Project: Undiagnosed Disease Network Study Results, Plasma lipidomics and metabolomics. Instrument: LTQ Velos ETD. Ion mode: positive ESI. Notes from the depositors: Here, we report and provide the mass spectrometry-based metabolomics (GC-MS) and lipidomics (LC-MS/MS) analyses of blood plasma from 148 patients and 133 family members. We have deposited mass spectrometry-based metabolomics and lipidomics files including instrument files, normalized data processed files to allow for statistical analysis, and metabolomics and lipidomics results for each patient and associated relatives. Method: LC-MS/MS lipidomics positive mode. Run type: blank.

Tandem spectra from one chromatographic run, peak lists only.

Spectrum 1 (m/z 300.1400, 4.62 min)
          mz    Rel. Int.
=========================
     106.925           54
     151.180           38
     164.173           37
     170.147           60
     176.871          147
     187.205           39
     214.166          139
     240.154          100
     252.264           63
     256.242           91
     262.268           62
     282.281          576
     283.216         1000
     284.182           41

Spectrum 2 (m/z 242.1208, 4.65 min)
          mz    Rel. Int.
=========================
      96.026           37
     114.124           40
     128.150           49
     169.131           96
     172.169           42
     182.135          892
     198.175           66
     199.045           59
     199.916          158
     205.961          245
     214.021           49
     214.935           41
     224.059         1000
     225.126          182

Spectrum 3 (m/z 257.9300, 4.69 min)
          mz    Rel. Int.
=========================
     111.072          119
     147.990           84
     151.043          154
     161.971          140
     166.146          221
     173.028          119
     187.122           86
     195.103          129
     201.203          149
     211.123           82
     216.903          174
     239.183          346
     240.115          860
     241.060         1000

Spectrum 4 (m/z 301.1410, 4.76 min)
          mz    Rel. Int.
=========================
     240.233          191
     301.143         1000

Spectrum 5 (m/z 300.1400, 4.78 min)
          mz    Rel. Int.
=========================
     123.138           42
     136.107           45
     168.017           43
     207.255          139
     212.053           70
     214.178           38
     215.051           63
     223.824           27
     240.090           29
     241.179           30
     253.162           56
     265.072           43
     282.160          588
     283.101         1000

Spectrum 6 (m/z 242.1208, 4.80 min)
          mz    Rel. Int.
=========================
      80.960           46
      96.967           58
     137.057           23
     149.198           56
     169.148           66
     182.185          196
     183.164           67
     184.182          113
     189.190           48
     196.192          112
     198.165          183
     200.017          238
     211.928           53
     224.216         1000

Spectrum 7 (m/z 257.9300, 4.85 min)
          mz    Rel. Int.
=========================
      93.056           91
      99.073           82
     139.911          138
     165.169           75
     170.084          110
     183.064          129
     212.171          178
     215.267          294
     216.135           97
     217.041          368
     223.122          104
     239.233          133
     240.163         1000
     241.091          795

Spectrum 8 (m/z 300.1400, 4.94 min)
          mz    Rel. Int.
=========================
      96.097          117
     126.039           42
     161.094           71
     166.066           79
     167.858          126
     200.149           91
     240.206           47
     240.935          109
     258.249           75
     265.192           88
     272.086           44
     276.742           83
     282.130         1000
     283.076          743

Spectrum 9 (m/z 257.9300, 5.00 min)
          mz    Rel. Int.
=========================
     179.145           95
     182.997          122
     184.194           83
     187.054           92
     195.173           78
     200.189           69
     205.169           67
     211.145           84
     216.165          280
     216.894          614
     237.190           71
     239.193          144
     240.101          680
     241.155         1000

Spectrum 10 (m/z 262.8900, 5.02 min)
          mz    Rel. Int.
=========================
     105.045           39
     109.092           95
     123.133           90
     132.127          383
     133.101           42
     135.013           61
     149.102          110
     153.188           41
     165.051          118
     207.196           52
     217.190           98
     221.190           66
     245.122         1000
     246.063           68

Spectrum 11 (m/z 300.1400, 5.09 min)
          mz    Rel. Int.
=========================
     153.974          209
     167.973          165
     177.106          151
     187.153          100
     201.102           89
     209.168          152
     212.182           89
     223.226          155
     238.173          158
     241.155          107
     254.097          234
     255.291           65
     282.151         1000
     283.162          680

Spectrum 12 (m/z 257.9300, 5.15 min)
          mz    Rel. Int.
=========================
     111.084           59
     147.177          117
     153.146          135
     171.223          104
     173.091           53
     183.192           81
     185.054           98
     198.073           85
     200.049           89
     215.045           71
     216.810          330
     239.048          130
     240.140          445
     241.050         1000

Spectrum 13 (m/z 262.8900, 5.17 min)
          mz    Rel. Int.
=========================
      83.027           72
      98.963           48
     109.044          101
     121.123           90
     123.044           81
     131.981          689
     149.046           76
     163.145           53
     164.916           82
     175.126           84
     203.147           62
     217.161           83
     244.169           81
     245.138         1000

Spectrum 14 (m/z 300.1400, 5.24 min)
          mz    Rel. Int.
=========================
     101.019           74
     112.018           79
     149.103          171
     171.981          238
     184.116           54
     200.226          191
     207.247           55
     212.252           80
     240.266          126
     241.106          239
     258.123          212
     282.163          884
     283.112         1000
     284.080           83

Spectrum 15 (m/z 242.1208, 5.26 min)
          mz    Rel. Int.
=========================
      84.000           47
     130.037          152
     139.131           72
     171.965          261
     182.040          269
     183.128          129
     187.127           75
     196.208           90
     200.142          210
     200.967           95
     207.042           80
     212.952           61
     224.252         1000
     225.169          673

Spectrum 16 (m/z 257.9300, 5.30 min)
          mz    Rel. Int.
=========================
      97.131          105
     159.170           58
     167.985           39
     175.120           61
     182.206           85
     183.082           44
     198.106           62
     211.260           38
     212.094           62
     222.232           43
     225.181           56
     230.215          111
     239.984          551
     241.161         1000

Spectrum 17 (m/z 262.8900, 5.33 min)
          mz    Rel. Int.
=========================
      99.022           32
     109.079           87
     121.105           45
     123.138           78
     132.052          360
     151.180           73
     162.987           82
     164.989          114
     189.128           33
     203.860           36
     207.234           42
     221.276           51
     227.213           37
     245.211         1000

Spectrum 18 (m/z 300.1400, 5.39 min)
          mz    Rel. Int.
=========================
      98.068          237
     109.948          121
     167.113          107
     198.254           83
     214.941          120
     226.007          240
     239.205          145
     241.196          114
     242.074          320
     254.022          282
     265.230          130
     282.183          828
     283.289         1000
     291.701          136

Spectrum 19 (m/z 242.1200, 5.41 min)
          mz    Rel. Int.
=========================
     106.028          104
     154.125           66
     155.142          144
     156.097          217
     166.033           70
     182.068          408
     183.053           92
     196.057          253
     198.019          249
     200.039          287
     205.174           57
     207.162           62
     224.203         1000
     225.233          633

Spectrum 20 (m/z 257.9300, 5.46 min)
          mz    Rel. Int.
=========================
     158.124          231
     168.066          189
     169.101          203
     182.117          214
     183.223          279
     190.084          198
     198.076          288
     204.186          184
     213.040          187
     215.225          235
     230.248          390
     239.246          676
     240.240         1000
     241.226          821

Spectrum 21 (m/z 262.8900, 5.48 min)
          mz    Rel. Int.
=========================
     109.074           49
     123.090           57
     132.103          465
     132.939           49
     149.158          109
     163.109           79
     164.964           86
     166.811           85
     175.173           49
     203.180           49
     205.032          196
     217.150          181
     221.856           82
     245.183         1000

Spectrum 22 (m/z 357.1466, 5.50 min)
          mz    Rel. Int.
=========================
     121.065           49
     136.985           94
     209.080           82
     216.202           88
     217.188           48
     247.238          208
     283.257          500
     297.146          179
     299.104           78
     311.268          317
     339.233         1000
     340.261          100
     341.159           52
     348.729          121

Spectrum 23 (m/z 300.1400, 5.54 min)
          mz    Rel. Int.
=========================
     127.101           66
     168.132           58
     172.056           82
     179.019           73
     188.181           77
     211.088           57
     236.197          101
     241.034           86
     244.161           65
     254.266           77
     265.236          171
     282.347          479
     283.213         1000
     283.925           96

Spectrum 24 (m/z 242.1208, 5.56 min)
          mz    Rel. Int.
=========================
     134.882          132
     141.049           95
     143.040           86
     167.869          259
     182.230         1000
     184.226          241
     184.988          115
     196.108          167
     200.087          631
     200.929          152
     209.222          134
     213.834          255
     224.254          742
     225.210          424

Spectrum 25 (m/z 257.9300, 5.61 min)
          mz    Rel. Int.
=========================
      89.056          100
     127.926          166
     137.111          181
     139.920          106
     140.994          140
     145.974           96
     185.997           87
     214.066           83
     217.105          485
     223.078          107
     229.125           83
     239.237          309
     240.160         1000
     241.053          995

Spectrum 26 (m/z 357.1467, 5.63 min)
          mz    Rel. Int.
=========================
     192.125           78
     227.245           60
     245.187           68
     247.270          199
     257.181           63
     265.194         1000
     283.148          585
     293.278           65
     297.206           69
     311.331          391
     315.169           79
     339.303          934
     340.344          133
     341.003           98

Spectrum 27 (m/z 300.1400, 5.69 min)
          mz    Rel. Int.
=========================
     123.975           49
     137.085          146
     169.157          131
     186.184          118
     210.220          171
     223.206          152
     225.172          114
     226.261          229
     238.138          111
     241.165           89
     258.099          111
     272.288          186
     282.134         1000
     283.203          867

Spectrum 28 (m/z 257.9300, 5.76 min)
          mz    Rel. Int.
=========================
      87.995          121
     134.014          135
     152.171          124
     170.069          186
     187.199          120
     196.972          172
     198.186          219
     216.969          239
     223.186          186
     225.780          235
     227.263          173
     230.021          167
     239.079          298
     241.169         1000

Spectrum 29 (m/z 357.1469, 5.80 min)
          mz    Rel. Int.
=========================
     147.165          107
     175.186           76
     225.192           66
     227.231           86
     247.273          314
     259.064           82
     265.332          813
     279.343           93
     282.276           81
     283.296          566
     297.157          104
     311.334          385
     339.304         1000
     340.160          121

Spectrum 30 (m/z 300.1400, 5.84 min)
          mz    Rel. Int.
=========================
      74.095           36
      83.096           55
     110.124           82
     153.112           31
     168.072          251
     179.192           41
     229.155           45
     236.237           56
     240.008           43
     241.283          109
     245.113           55
     258.047           93
     277.171           49
     283.093         1000

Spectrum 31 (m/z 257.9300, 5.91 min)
          mz    Rel. Int.
=========================
      97.099          106
     117.045          171
     151.092          129
     170.887          168
     189.111           93
     197.079          162
     198.979          290
     215.115          100
     216.923          283
     226.108          120
     230.141          125
     239.163          232
     240.052          583
     241.130         1000

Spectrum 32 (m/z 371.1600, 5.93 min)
          mz    Rel. Int.
=========================
     110.949           65
     128.953          198
     133.033           97
     147.070          121
     241.206           79
     259.228          337
     263.047           79
     268.312         1000
     283.125           90
     311.182          112
     313.246           68
     353.202          467
     355.147          259
     362.256           72

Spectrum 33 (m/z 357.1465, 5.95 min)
          mz    Rel. Int.
=========================
     137.072           86
     209.093           95
     247.205          209
     265.197          763
     265.892           81
     269.110           63
     283.211         1000
     296.167           79
     297.114          166
     311.243          171
     313.257           56
     315.144           55
     338.421           73
     339.217          895

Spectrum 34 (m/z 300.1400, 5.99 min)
          mz    Rel. Int.
=========================
      93.060           48
      99.125           76
     111.031           54
     125.831           82
     177.204           73
     185.015           54
     214.176           81
     225.145          138
     226.246           79
     239.200           95
     268.324           77
     282.249         1000
     283.190          955
     283.850           98

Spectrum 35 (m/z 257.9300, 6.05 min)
          mz    Rel. Int.
=========================
     111.078           98
     129.063           73
     152.050          111
     183.220          387
     197.135          237
     197.997          108
     212.022          143
     214.878          151
     216.910           76
     223.196          135
     239.192          216
     240.267         1000
     241.116          789
     241.989           73

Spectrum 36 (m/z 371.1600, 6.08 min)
          mz    Rel. Int.
=========================
     111.097           42
     128.981          115
     133.031           90
     147.063          144
     177.078           53
     241.218          126
     259.218          227
     268.217         1000
     311.222           61
     313.184           65
     329.323           47
     353.265          308
     354.430           71
     355.175          107

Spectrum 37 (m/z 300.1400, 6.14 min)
          mz    Rel. Int.
=========================
      83.082           29
     136.918           37
     167.069           47
     168.172           50
     199.186           35
     222.976          126
     239.210           36
     240.278           34
     241.085           49
     244.045           29
     256.221           77
     258.983           54
     282.034          207
     283.120         1000

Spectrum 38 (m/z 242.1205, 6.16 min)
          mz    Rel. Int.
=========================
     128.099          177
     156.051          142
     167.171          118
     168.041          485
     179.133          262
     181.958         1000
     183.151          149
     184.168          148
     198.194          177
     200.050          118
     215.165          154
     221.992          128
     224.019          805
     225.163          740

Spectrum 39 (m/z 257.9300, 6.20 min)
          mz    Rel. Int.
=========================
      90.079          145
     113.050          123
     137.176          116
     145.138           82
     168.023          159
     186.115          171
     197.133          120
     198.024          106
     198.998          178
     214.885          359
     216.937          134
     239.259          512
     240.259         1000
     241.121          902

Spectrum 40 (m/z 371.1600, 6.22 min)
          mz    Rel. Int.
=========================
     129.034          115
     133.024           73
     147.065           86
     176.949           75
     241.121          121
     259.092          277
     268.189         1000
     269.028           55
     283.071           86
     311.212           72
     329.202           51
     353.213          245
     355.026          241
     362.442           46

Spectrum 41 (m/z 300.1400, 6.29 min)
          mz    Rel. Int.
=========================
     194.152           94
     212.271          180
     215.046           88
     241.085          226
     244.278          121
     254.162          281
     257.220          208
     258.276          240
     264.316          137
     265.077          181
     277.094           87
     282.145          400
     283.187         1000
     284.167          115

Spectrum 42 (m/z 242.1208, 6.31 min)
          mz    Rel. Int.
=========================
      80.915          106
     117.971          119
     121.127           97
     124.072           86
     135.027          110
     142.066           61
     154.097           57
     181.910          302
     196.246          566
     200.025           68
     206.249          102
     207.194           63
     223.998         1000
     225.189          119

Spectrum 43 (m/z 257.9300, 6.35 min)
          mz    Rel. Int.
=========================
      71.970           53
     103.051           82
     111.093           62
     117.132          110
     147.151           93
     148.092           95
     155.205          110
     171.174           67
     187.182           63
     198.228          129
     201.204           96
     226.190          142
     230.123           60
     241.206         1000

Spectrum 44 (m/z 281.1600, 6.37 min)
          mz    Rel. Int.
=========================
     149.024          677
     150.027         1000
     151.028          730
     245.228          421
     263.236          462
     264.240          406
     265.019          523

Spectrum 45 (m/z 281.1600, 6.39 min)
          mz    Rel. Int.
=========================
     148.972          133
     150.000          166
     150.949          192
     165.012           27
     205.024          226
     206.173          517
     207.061         1000
     221.130           35
     235.200           62
     239.188           30
     245.201          167
     246.285           44
     263.195          582
     264.158          100

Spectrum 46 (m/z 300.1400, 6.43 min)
          mz    Rel. Int.
=========================
     106.071          164
     113.147           46
     124.151          163
     128.069           90
     151.995           54
     169.036           72
     173.962           46
     216.254           61
     226.224           87
     245.168          276
     258.963           63
     282.161          763
     283.225         1000
     284.071          156

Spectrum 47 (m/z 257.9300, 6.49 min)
          mz    Rel. Int.
=========================
      71.921          204
     121.018          114
     139.029          162
     155.113          139
     165.147          182
     185.919          184
     197.150          113
     198.194          297
     199.107          403
     213.226          154
     217.200          160
     239.290         1000
     240.245          949
     241.051          927

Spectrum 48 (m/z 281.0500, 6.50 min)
          mz    Rel. Int.
=========================
     121.906            9
     137.134           10
     149.024           25
     150.027           40
     151.028           30
     191.104           10
     192.941            8
     224.014           11
     261.871           12
     263.240           15
     279.245           11
     281.051         1000

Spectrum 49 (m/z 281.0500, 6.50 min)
          mz    Rel. Int.
=========================
     149.032           74
     149.994          119
     150.985          142
     167.077           49
     205.065          174
     206.041          590
     207.018         1000
     220.141           36
     221.149           48
     222.082           31
     239.126           32
     245.228           74
     263.158          383
     264.075           81

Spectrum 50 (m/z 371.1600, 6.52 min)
          mz    Rel. Int.
=========================
     129.019           36
     132.981           29
     147.020           40
     177.113           27
     241.025           43
     259.137          156
     268.199          333
     269.189           21
     297.183           18
     311.253           27
     313.112           39
     352.433           25
     353.150          140
     354.968         1000

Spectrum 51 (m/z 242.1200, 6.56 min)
          mz    Rel. Int.
=========================
     114.024           58
     123.127           51
     166.068          180
     178.086           93
     182.030          333
     183.180           53
     184.126           87
     196.002          298
     200.163          460
     206.098           77
     210.220           93
     224.183         1000
     225.149          339
     226.193          120

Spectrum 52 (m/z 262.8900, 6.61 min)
          mz    Rel. Int.
=========================
     105.020           46
     108.999           47
     111.150           58
     132.118          944
     139.047           44
     146.006           46
     149.077           66
     151.138           94
     165.081           61
     175.138           62
     207.213           44
     217.136           56
     244.150          115
     245.229         1000

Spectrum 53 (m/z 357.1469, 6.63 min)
          mz    Rel. Int.
=========================
     123.157          101
     247.239          254
     265.183          862
     267.129           74
     283.283          514
     297.040          214
     299.342           98
     311.144          209
     312.237           73
     325.265           89
     339.160         1000
     340.323          163
     341.129          103
     348.664          139

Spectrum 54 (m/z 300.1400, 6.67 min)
          mz    Rel. Int.
=========================
     138.117          112
     152.852           81
     156.036           78
     168.016           95
     174.074           80
     178.101           94
     232.202           55
     254.107          110
     256.208           74
     264.147           66
     268.249           53
     273.176          158
     282.268         1000
     283.171          553

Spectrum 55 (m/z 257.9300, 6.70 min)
          mz    Rel. Int.
=========================
     103.106          125
     123.023          202
     137.132          243
     158.104          199
     177.188          318
     183.118          189
     184.101          125
     185.115          130
     216.091          151
     216.946          210
     223.214          160
     230.273          144
     240.208          642
     241.238         1000

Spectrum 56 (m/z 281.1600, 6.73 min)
          mz    Rel. Int.
=========================
     148.972          143
     149.996          141
     150.979          192
     205.121          261
     206.075          428
     207.029         1000
     221.244           40
     223.247           28
     235.208           56
     237.215           27
     245.275          107
     246.183           32
     253.260           30
     263.215          565

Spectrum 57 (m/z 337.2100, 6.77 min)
          mz    Rel. Int.
=========================
     109.122           82
     121.105           59
     123.096           85
     137.028           58
     149.088           80
     161.195           61
     191.050           59
     245.249          131
     263.255          108
     277.220          143
     279.040           82
     301.068          135
     319.217         1000
     320.133           81

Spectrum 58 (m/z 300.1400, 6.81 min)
          mz    Rel. Int.
=========================
     157.989           82
     169.015          161
     175.156          103
     199.995          149
     201.080          110
     216.131          183
     234.105          117
     235.916          129
     240.010          167
     245.087           84
     268.302           86
     282.291          747
     283.281         1000
     291.272          142

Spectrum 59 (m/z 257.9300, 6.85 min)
          mz    Rel. Int.
=========================
     140.163          137
     166.216          134
     173.052          327
     185.085          122
     187.041          228
     196.994          233
     198.031          243
     198.991          291
     202.199          144
     223.101          145
     230.233          370
     239.158          173
     240.176         1000
     241.131          975

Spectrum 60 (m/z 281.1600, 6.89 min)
          mz    Rel. Int.
=========================
     111.079           35
     148.965          125
     150.027          146
     151.058          157
     205.036          190
     206.064          382
     207.023         1000
     221.123           35
     235.191           31
     239.158           32
     245.302          101
     246.261           33
     263.157          519
     264.262          106

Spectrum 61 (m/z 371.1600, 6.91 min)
          mz    Rel. Int.
=========================
     111.079          113
     128.975          150
     133.022          127
     147.053          112
     241.215          264
     259.182          642
     268.198         1000
     279.249          112
     283.325          156
     311.151          169
     353.402          426
     354.354          123
     355.180          388
     362.265          146

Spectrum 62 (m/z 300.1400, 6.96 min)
          mz    Rel. Int.
=========================
      96.009          199
      97.090          258
     125.166          139
     132.972          158
     149.179          199
     200.126          537
     201.013          618
     237.010          473
     240.126          568
     241.093          269
     245.095          239
     258.168          154
     272.221          207
     283.326         1000

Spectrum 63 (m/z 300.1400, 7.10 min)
          mz    Rel. Int.
=========================
     123.999           88
     137.003          125
     158.860           81
     168.096          380
     190.089          139
     202.106          151
     226.183          262
     241.226          139
     244.146          181
     255.158           58
     259.082           85
     264.203           70
     282.272         1000
     283.211          646

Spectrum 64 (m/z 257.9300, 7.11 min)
          mz    Rel. Int.
=========================
      98.975          252
     186.058          110
     214.955          189
     257.933         1000

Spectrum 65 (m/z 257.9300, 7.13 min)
          mz    Rel. Int.
=========================
      90.043           95
     123.123           82
     188.015           96
     197.181          172
     200.081          164
     213.138           96
     215.183          148
     216.055          176
     221.099          101
     230.133          225
     237.162          220
     239.122          575
     240.139         1000
     241.110          714

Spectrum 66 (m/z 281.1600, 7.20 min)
          mz    Rel. Int.
=========================
     123.000           36
     149.043          108
     150.095          125
     151.012          147
     183.107           58
     204.987          224
     206.010          443
     207.009         1000
     221.056           30
     235.253           87
     245.235          131
     246.164           44
     263.211          599
     264.257           59

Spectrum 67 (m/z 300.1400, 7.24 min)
          mz    Rel. Int.
=========================
      95.084          134
     135.072          115
     180.013          160
     184.907          280
     198.187          167
     199.082          120
     211.143          135
     215.190          120
     237.262          137
     242.046          363
     255.132          174
     258.166          421
     282.235          380
     283.197         1000

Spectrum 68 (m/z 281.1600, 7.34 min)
          mz    Rel. Int.
=========================
     136.852           28
     139.103           29
     149.089          141
     150.078          153
     151.075          187
     181.137           36
     193.177           31
     197.231           39
     205.052          281
     206.066          450
     207.049         1000
     235.215           71
     263.204          849
     264.308           86

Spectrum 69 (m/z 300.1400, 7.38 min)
          mz    Rel. Int.
=========================
     105.963           70
     115.102           38
     123.094           36
     138.986           34
     165.088           35
     175.892           42
     222.272           79
     254.235           44
     257.994           62
     263.116           94
     264.999           57
     268.142          173
     282.164          382
     283.171         1000

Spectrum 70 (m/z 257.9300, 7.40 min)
          mz    Rel. Int.
=========================
      98.975          332
     214.954          173
     257.933         1000

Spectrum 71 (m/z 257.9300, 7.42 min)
          mz    Rel. Int.
=========================
      90.027          137
     106.042          176
     137.056           96
     165.167          134
     171.873          164
     183.215          280
     184.104          125
     188.148          134
     191.197          101
     215.104           96
     223.129          103
     239.263          294
     240.167         1000
     241.065          768

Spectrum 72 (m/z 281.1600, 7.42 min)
          mz    Rel. Int.
=========================
     149.023          715
     150.027         1000
     151.028          904
     245.225          309
     254.947          424
     263.236          466
     264.240          434
     265.020          477
     267.000          317
     281.164          800

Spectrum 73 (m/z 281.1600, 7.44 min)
          mz    Rel. Int.
=========================
      95.106           33
     109.122           34
     111.084           35
     149.000          152
     149.904          115
     150.943          160
     204.981          240
     206.047          523
     207.017         1000
     221.146           49
     235.295           85
     245.206          108
     263.132          620
     264.214          123

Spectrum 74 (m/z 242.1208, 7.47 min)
          mz    Rel. Int.
=========================
      88.069          163
     154.119           64
     172.122           73
     182.129          657
     184.012          102
     189.011           65
     196.227           66
     196.930          160
     200.025          643
     200.978          160
     210.038           78
     219.007           71
     224.025         1000
     225.147          678

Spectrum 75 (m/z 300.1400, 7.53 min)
          mz    Rel. Int.
=========================
     124.939          333
     165.074           83
     172.127           94
     197.086          134
     200.034          450
     241.062          191
     242.026          224
     245.064          158
     257.972          199
     264.190          144
     265.140           92
     282.120          514
     283.148         1000
     283.971          224

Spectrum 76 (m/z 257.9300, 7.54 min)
          mz    Rel. Int.
=========================
      98.975          298
     186.059          156
     214.954          156
     257.933         1000

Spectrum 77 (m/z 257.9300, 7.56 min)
          mz    Rel. Int.
=========================
     129.139          162
     171.204          231
     183.160          312
     195.215          237
     197.052          214
     198.200          231
     212.127          129
     213.124          250
     216.116          142
     222.246          219
     230.262          350
     239.106          148
     240.217         1000
     241.099          528

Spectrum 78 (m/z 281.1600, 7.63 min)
          mz    Rel. Int.
=========================
     123.023           57
     137.127           72
     149.000          169
     150.011          202
     150.983          220
     166.954           47
     197.231           62
     205.218          296
     206.197          544
     207.087         1000
     239.018           55
     245.180          125
     263.264          688
     264.254          137

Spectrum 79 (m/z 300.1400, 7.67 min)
          mz    Rel. Int.
=========================
      72.050          163
      83.012          441
     114.007          224
     124.080          155
     157.105          195
     168.204          236
     213.215          114
     214.947          353
     257.295          162
     258.283          338
     265.233          181
     272.194          138
     282.272         1000
     283.172          762

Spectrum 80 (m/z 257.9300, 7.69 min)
          mz    Rel. Int.
=========================
      98.975          352
     186.058          139
     214.955          196
     257.933         1000

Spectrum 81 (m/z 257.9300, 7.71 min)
          mz    Rel. Int.
=========================
     102.960           88
     109.028          102
     141.158          129
     187.076          109
     198.010          252
     199.115          117
     215.129          187
     216.211           87
     216.930          102
     220.026           96
     229.182           83
     230.277          112
     240.194          638
     241.205         1000

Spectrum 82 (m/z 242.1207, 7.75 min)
          mz    Rel. Int.
=========================
      88.056          290
     123.147          103
     128.157          191
     139.045          114
     156.165          220
     170.054           97
     181.212          172
     182.109          871
     183.070          108
     199.938          351
     206.065          492
     207.262          134
     224.267         1000
     225.253          385

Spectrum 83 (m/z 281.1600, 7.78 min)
          mz    Rel. Int.
=========================
     148.954          115
     149.989          222
     151.026          255
     165.071           63
     169.084           80
     205.020          317
     206.074          631
     207.004          974
     221.146          112
     235.103           99
     245.264          258
     246.275           93
     263.164         1000
     264.279          174

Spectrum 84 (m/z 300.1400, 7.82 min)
          mz    Rel. Int.
=========================
     118.099          215
     194.242           75
     200.124           81
     221.187           69
     226.791          110
     240.032          198
     241.204           87
     254.129          482
     258.024          131
     269.317           86
     271.061           66
     282.233          494
     283.199         1000
     284.046          137

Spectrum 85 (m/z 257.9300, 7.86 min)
          mz    Rel. Int.
=========================
      90.018           98
     117.121           96
     131.122          134
     135.124          134
     148.121          114
     165.108          164
     183.800          145
     187.234          126
     198.163          139
     202.051          124
     215.158          149
     216.215          204
     239.166          272
     240.299         1000

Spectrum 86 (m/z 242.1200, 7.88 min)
          mz    Rel. Int.
=========================
     141.142          149
     156.142          205
     163.018          104
     164.903          102
     170.174          110
     182.029          628
     196.248          312
     200.070          220
     206.238          129
     206.965          170
     210.161           94
     214.079          190
     224.262         1000
     225.189          538

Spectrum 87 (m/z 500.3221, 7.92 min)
          mz    Rel. Int.
=========================
     357.128          149
     407.010          179
     414.316          176
     415.031          659
     437.040          220
     440.235          231
     441.329          198
     442.266          221
     456.491          119
     458.296          182
     481.778          150
     482.443          372
     483.320         1000
     491.451          118

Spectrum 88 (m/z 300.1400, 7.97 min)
          mz    Rel. Int.
=========================
     116.018          106
     159.042          139
     168.087          126
     221.972          102
     223.008          101
     240.298          112
     243.265          123
     247.179           97
     258.092           89
     264.214          270
     272.146          121
     282.223          773
     283.169         1000
     286.260          185

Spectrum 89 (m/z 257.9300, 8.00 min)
          mz    Rel. Int.
=========================
      95.084          191
     103.031          428
     131.151          273
     140.116          203
     170.103          319
     173.102          188
     183.052          190
     194.178          188
     201.252          227
     215.170          377
     215.991          334
     239.227          674
     240.118         1000
     241.301          916

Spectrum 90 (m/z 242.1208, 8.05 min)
          mz    Rel. Int.
=========================
      80.916           90
      85.098          187
     142.983           73
     151.177          133
     158.024           84
     182.077          821
     183.196          192
     196.194          112
     199.089           76
     200.166          234
     201.958          138
     206.172          206
     224.011         1000
     225.051          634

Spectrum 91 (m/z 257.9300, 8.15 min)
          mz    Rel. Int.
=========================
     159.116          109
     165.105          177
     184.110          149
     197.155          251
     198.136          183
     199.003          229
     201.082          192
     211.099          243
     216.028          124
     223.123          142
     230.135          220
     239.117          294
     240.146         1000
     241.192          722
